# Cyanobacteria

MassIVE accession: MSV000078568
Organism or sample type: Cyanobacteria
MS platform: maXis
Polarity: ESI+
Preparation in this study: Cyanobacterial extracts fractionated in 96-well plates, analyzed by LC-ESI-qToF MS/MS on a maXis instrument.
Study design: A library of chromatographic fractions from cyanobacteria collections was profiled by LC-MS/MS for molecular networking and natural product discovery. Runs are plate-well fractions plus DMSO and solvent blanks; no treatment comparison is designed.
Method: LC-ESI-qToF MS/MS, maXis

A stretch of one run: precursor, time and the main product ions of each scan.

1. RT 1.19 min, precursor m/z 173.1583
<pre>
97.9948: 50
106.9986: 38
115.0416: 9
116.0041: 100
125.0105: 9
129.9872: 8
137.0012: 27
144.9856: 9
146.0056: 35
150.0155: 13
</pre>

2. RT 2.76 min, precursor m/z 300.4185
<pre>
140.1432: 66
142.1527: 45
221.0754: 47
221.2254: 45
223.0965: 53
223.1293: 60
225.1074: 100
240.9834: 46
259.0785: 47
263.7400: 50
</pre>

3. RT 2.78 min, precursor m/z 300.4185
<pre>
155.0028: 28
162.9730: 21
179.0755: 22
223.0973: 27
225.1069: 100
240.9892: 26
258.0582: 23
264.2343: 33
285.0968: 23
298.1358: 21
</pre>

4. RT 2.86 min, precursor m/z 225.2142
<pre>
95.0497: 51
97.9638: 50
125.1464: 59
150.0551: 52
163.0756: 51
169.0659: 53
181.0775: 63
183.0621: 100
191.1061: 78
218.9952: 82
</pre>

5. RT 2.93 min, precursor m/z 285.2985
<pre>
133.0626: 49
165.0900: 48
179.0717: 51
205.0860: 100
209.1156: 53
227.1275: 44
244.1211: 50
267.1571: 99
283.1147: 84
283.1530: 57
</pre>

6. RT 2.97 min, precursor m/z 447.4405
<pre>
139.1130: 34
152.9576: 34
187.0799: 46
247.0676: 35
263.0995: 36
289.1401: 56
309.0561: 35
329.1263: 39
367.1125: 51
445.2150: 100
</pre>

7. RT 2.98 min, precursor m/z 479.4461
<pre>
198.8884: 44
239.1155: 48
279.1199: 49
291.1205: 44
315.1224: 49
333.1428: 49
373.1563: 55
377.1552: 100
461.2098: 61
477.2134: 82
</pre>

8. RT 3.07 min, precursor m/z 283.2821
<pre>
167.0712: 65
176.1177: 54
203.1041: 63
204.1096: 85
221.1137: 73
223.0988: 63
239.1365: 55
265.1393: 62
267.1541: 100
281.1394: 69
</pre>

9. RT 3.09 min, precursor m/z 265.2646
<pre>
111.1342: 64
121.0625: 87
129.0827: 67
135.1168: 100
163.0740: 77
174.9993: 63
204.9595: 86
221.1257: 88
231.1294: 71
248.1835: 64
</pre>

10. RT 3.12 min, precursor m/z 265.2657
<pre>
161.0949: 93
177.0685: 64
180.9816: 83
190.0754: 63
203.1006: 77
205.1216: 85
221.1490: 71
223.0951: 69
233.0446: 62
247.1402: 100
</pre>

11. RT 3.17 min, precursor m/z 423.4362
<pre>
165.0585: 30
177.0521: 45
237.1478: 100
285.1621: 38
343.1493: 36
347.1864: 57
349.2022: 34
379.2082: 33
407.2536: 30
421.2190: 69
</pre>

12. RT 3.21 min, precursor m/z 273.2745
<pre>
113.0031: 21
153.0252: 20
166.1034: 24
183.0456: 23
200.0780: 21
223.1058: 20
243.0540: 21
248.1161: 26
259.1877: 20
271.1885: 100
</pre>

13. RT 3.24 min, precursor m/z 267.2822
<pre>
117.8810: 23
179.1476: 24
189.0811: 42
193.0245: 27
209.1187: 47
225.1118: 54
247.1355: 33
248.0986: 24
251.1588: 26
265.1377: 100
</pre>

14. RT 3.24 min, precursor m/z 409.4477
<pre>
117.0659: 12
207.1294: 14
210.1586: 13
221.1158: 12
236.1407: 13
245.0775: 16
347.1817: 16
373.2340: 16
389.2323: 28
407.2401: 100
</pre>

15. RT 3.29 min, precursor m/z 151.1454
<pre>
103.0554: 31
105.0727: 21
118.0627: 20
122.0958: 20
128.0292: 18
134.0960: 36
135.1039: 100
136.1044: 42
137.1130: 20
140.0264: 21
</pre>

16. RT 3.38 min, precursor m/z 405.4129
<pre>
107.0566: 40
199.1068: 41
252.1622: 46
327.1551: 39
330.1730: 39
341.2360: 37
345.1634: 47
347.1868: 66
351.2514: 51
403.2071: 100
</pre>

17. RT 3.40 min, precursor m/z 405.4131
<pre>
145.0649: 61
150.1016: 64
195.1292: 88
291.1985: 69
311.1624: 68
317.1306: 60
347.1846: 93
351.2538: 95
365.1912: 61
403.2079: 100
</pre>

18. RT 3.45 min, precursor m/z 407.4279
<pre>
105.0733: 15
139.1151: 15
155.0907: 15
189.0878: 28
289.1431: 21
313.6651: 15
329.1752: 18
329.2449: 14
345.0952: 15
405.2259: 100
</pre>

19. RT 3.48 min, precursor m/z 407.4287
<pre>
151.0798: 62
159.0846: 42
183.1088: 42
259.1703: 34
264.1230: 35
311.1617: 39
327.1723: 40
361.1947: 37
387.2159: 34
405.2253: 100
</pre>

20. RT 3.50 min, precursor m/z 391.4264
<pre>
107.0855: 49
149.0215: 62
157.1116: 52
233.1525: 63
247.1276: 58
313.1801: 72
315.1607: 86
329.1762: 72
330.1756: 66
389.2284: 100
</pre>

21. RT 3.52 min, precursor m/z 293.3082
<pre>
109.0983: 100
110.1049: 34
123.0434: 37
127.1100: 29
157.1033: 39
160.1324: 98
175.1185: 34
235.1318: 38
273.2172: 52
291.1935: 52
</pre>

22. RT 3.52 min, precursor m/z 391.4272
<pre>
195.1431: 48
205.1227: 36
233.1127: 36
239.0491: 37
251.1301: 37
313.1819: 44
315.1958: 39
324.1812: 40
373.9859: 36
389.2322: 100
</pre>

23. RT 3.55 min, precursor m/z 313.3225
<pre>
147.1209: 36
151.1443: 36
158.0680: 53
166.0326: 34
178.1752: 35
237.1397: 56
247.1301: 100
265.1553: 40
296.0682: 36
311.1786: 88
</pre>

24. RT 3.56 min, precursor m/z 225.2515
<pre>
121.0656: 10
123.0819: 20
124.0860: 10
135.1127: 9
137.0933: 18
146.8556: 8
147.0763: 13
165.0898: 100
183.0999: 18
223.0686: 8
</pre>

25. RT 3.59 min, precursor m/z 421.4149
<pre>
153.0533: 57
237.1459: 100
238.1536: 57
263.1617: 58
276.1675: 56
293.1657: 73
335.1827: 50
371.2211: 51
379.1673: 51
405.2182: 81
</pre>

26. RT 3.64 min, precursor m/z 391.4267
<pre>
193.0864: 32
210.1136: 23
231.1365: 31
280.0441: 25
312.1620: 30
313.1767: 24
331.1281: 24
371.2204: 29
376.2209: 22
389.2329: 100
</pre>

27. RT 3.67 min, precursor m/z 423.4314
<pre>
121.0610: 23
163.0741: 26
175.0746: 24
321.1651: 40
347.1802: 31
365.1915: 22
403.2073: 28
404.2150: 25
405.2271: 23
421.2222: 100
</pre>

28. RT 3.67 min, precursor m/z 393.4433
<pre>
111.0435: 11
135.0782: 10
181.0311: 10
209.9639: 13
223.1372: 11
229.1538: 10
287.2011: 10
313.1753: 14
333.2067: 10
391.2450: 100
</pre>

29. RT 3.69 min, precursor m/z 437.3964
<pre>
183.0389: 52
237.0689: 89
237.1455: 100
292.9412: 44
337.1531: 64
350.2144: 49
363.1803: 52
394.1900: 44
394.2414: 51
435.2694: 82
</pre>

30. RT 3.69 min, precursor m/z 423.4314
<pre>
105.0679: 30
113.9343: 30
305.1699: 33
341.2328: 44
346.1660: 32
347.1771: 38
378.1882: 39
405.2319: 38
407.2390: 32
421.2240: 100
</pre>

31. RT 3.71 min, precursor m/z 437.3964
<pre>
105.0692: 62
181.0872: 69
203.1086: 73
237.0711: 78
237.1466: 100
273.0536: 60
321.1638: 95
392.1425: 65
393.1423: 66
435.1033: 61
</pre>

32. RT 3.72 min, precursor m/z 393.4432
<pre>
133.1015: 14
223.1342: 14
241.1149: 14
280.0444: 15
315.1929: 34
317.1738: 29
333.0790: 15
355.2287: 15
391.1267: 20
391.2428: 100
</pre>

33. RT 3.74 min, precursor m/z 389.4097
<pre>
149.0247: 77
154.9836: 57
157.1140: 63
195.0677: 60
225.0611: 59
299.2125: 60
311.1895: 100
333.2075: 60
387.2061: 84
387.2641: 83
</pre>

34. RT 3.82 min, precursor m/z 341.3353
<pre>
129.0562: 9
172.8331: 10
193.1673: 10
195.1044: 9
246.9547: 10
261.1474: 100
262.1495: 10
280.1576: 12
301.2155: 9
339.1741: 14
</pre>

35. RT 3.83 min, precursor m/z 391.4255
<pre>
148.1292: 11
195.1472: 13
213.1206: 11
245.1260: 11
275.1222: 11
313.1846: 11
317.1774: 12
345.1840: 11
371.2215: 12
389.2297: 100
</pre>

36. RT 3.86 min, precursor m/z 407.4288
<pre>
205.0829: 30
207.1351: 15
237.1449: 19
263.1554: 21
329.1721: 16
331.1864: 19
345.2412: 22
361.1989: 100
362.2017: 15
405.2244: 46
</pre>

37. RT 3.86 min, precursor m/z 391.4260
<pre>
131.0461: 15
135.0945: 17
145.1059: 19
155.0661: 15
179.1063: 16
203.1107: 16
218.0667: 18
257.1463: 15
303.1941: 30
389.2300: 100
</pre>

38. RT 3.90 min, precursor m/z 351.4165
<pre>
263.1998: 21
273.1483: 23
273.1873: 56
274.1876: 23
289.1895: 14
291.1927: 100
292.2020: 33
309.2062: 18
333.2419: 28
349.1830: 28
</pre>

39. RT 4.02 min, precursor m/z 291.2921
<pre>
140.1100: 34
160.1328: 100
181.0840: 37
195.1343: 42
229.1615: 40
247.1670: 78
249.1086: 67
273.2130: 40
274.2187: 67
289.1218: 40
</pre>

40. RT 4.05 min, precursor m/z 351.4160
<pre>
190.1282: 23
273.1464: 34
273.1834: 42
274.1894: 17
289.1790: 18
291.1948: 100
308.9812: 19
331.2251: 16
333.2407: 21
349.1789: 33
</pre>

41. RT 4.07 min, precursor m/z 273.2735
<pre>
126.8840: 25
135.0777: 47
149.0988: 27
158.9727: 23
163.0540: 25
175.1155: 28
179.0230: 24
221.1142: 24
231.0970: 100
232.2504: 27
</pre>

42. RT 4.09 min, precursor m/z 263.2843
<pre>
149.0257: 14
151.0729: 13
191.0426: 15
191.0784: 15
198.0940: 13
201.9630: 12
217.1558: 18
219.0967: 13
223.1125: 13
261.1434: 100
</pre>

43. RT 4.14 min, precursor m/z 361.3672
<pre>
219.1362: 72
226.9500: 67
261.1396: 98
281.1295: 67
281.1695: 81
289.1775: 100
303.1593: 88
305.1760: 91
357.2322: 84
359.1859: 87
</pre>

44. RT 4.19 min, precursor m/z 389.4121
<pre>
107.0849: 53
121.0647: 53
136.9746: 77
211.1081: 86
313.1814: 100
331.1877: 73
332.1990: 81
347.1854: 70
371.2292: 53
387.2207: 85
</pre>

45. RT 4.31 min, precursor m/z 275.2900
<pre>
197.0757: 51
198.0825: 61
199.9827: 65
213.0935: 50
214.1054: 51
233.0782: 58
233.1102: 51
259.0856: 53
267.0851: 53
273.1413: 100
</pre>

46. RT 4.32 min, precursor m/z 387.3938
<pre>
119.0842: 50
170.9643: 44
191.1193: 49
207.1441: 47
267.1867: 49
274.1379: 59
291.1984: 100
308.1521: 50
325.2343: 44
335.0953: 45
</pre>

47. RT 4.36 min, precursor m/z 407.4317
<pre>
205.0821: 64
263.1621: 39
329.1748: 25
331.1867: 27
345.2394: 74
347.1803: 25
361.1971: 100
363.2116: 28
389.2358: 25
405.2253: 57
</pre>

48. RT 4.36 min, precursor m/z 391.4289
<pre>
139.8682: 10
149.0247: 12
150.0323: 11
187.1121: 14
223.1137: 10
274.1602: 9
313.1755: 14
329.1785: 12
331.1970: 13
389.2297: 100
</pre>

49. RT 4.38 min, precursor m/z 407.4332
<pre>
147.0410: 21
205.0803: 24
249.1461: 28
263.1613: 27
303.1570: 35
319.1824: 32
320.1526: 27
361.2004: 100
365.1859: 28
405.2236: 75
</pre>

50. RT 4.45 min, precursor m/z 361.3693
<pre>
117.0676: 75
201.0887: 73
203.8861: 81
249.9846: 100
255.1383: 97
271.1669: 86
287.1681: 81
315.1661: 83
343.2551: 95
359.2150: 94
</pre>

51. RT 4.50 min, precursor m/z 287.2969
<pre>
108.0959: 18
135.1535: 14
149.1321: 13
177.1293: 15
203.0920: 13
210.1238: 13
245.1156: 100
246.1177: 20
285.2891: 17
285.3442: 14
</pre>

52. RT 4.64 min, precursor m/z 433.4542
<pre>
205.0870: 11
209.1241: 11
247.1279: 20
277.1435: 15
287.1615: 15
288.1609: 16
369.2326: 21
413.2267: 16
421.0405: 15
431.2422: 100
</pre>

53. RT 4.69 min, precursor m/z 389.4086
<pre>
99.0445: 37
173.1346: 36
192.1126: 40
224.1287: 61
235.1230: 38
237.1500: 50
333.2073: 51
339.1679: 46
373.2417: 61
387.2124: 100
</pre>

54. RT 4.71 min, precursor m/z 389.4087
<pre>
165.0656: 71
237.1589: 69
267.2759: 74
296.1720: 65
313.1852: 100
314.1840: 81
331.1916: 77
343.1820: 67
347.1759: 70
387.2064: 70
</pre>

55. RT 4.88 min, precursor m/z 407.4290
<pre>
205.0836: 25
237.1462: 100
238.1487: 12
265.1413: 13
319.1866: 12
332.1945: 31
333.1995: 16
361.1968: 18
389.2276: 21
405.2228: 13
</pre>

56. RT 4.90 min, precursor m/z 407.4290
<pre>
205.0828: 17
237.1458: 100
238.1500: 15
265.1378: 12
305.1725: 16
331.1886: 15
332.1949: 28
361.1957: 19
389.2294: 16
405.2296: 10
</pre>

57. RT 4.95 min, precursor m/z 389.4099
<pre>
149.0218: 88
187.0607: 55
193.0839: 54
197.0295: 51
265.1449: 81
333.2184: 57
340.3918: 67
365.1859: 53
369.6746: 53
387.2117: 100
</pre>

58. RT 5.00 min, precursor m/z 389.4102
<pre>
237.1484: 46
289.1765: 80
303.1907: 68
309.2555: 38
313.1803: 39
329.1768: 47
331.0275: 38
349.2063: 44
350.2223: 34
387.2112: 100
</pre>

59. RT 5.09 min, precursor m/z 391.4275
<pre>
133.0637: 12
173.1005: 10
237.1448: 20
249.1458: 14
287.1986: 15
297.1913: 17
315.1974: 14
373.2322: 18
375.2574: 24
389.2275: 100
</pre>

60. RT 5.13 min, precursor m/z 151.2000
<pre>
83.9632: 24
107.0567: 28
109.0815: 23
121.0282: 23
123.0965: 22
132.0060: 22
134.0952: 58
135.1033: 100
136.1057: 36
141.0720: 21
</pre>
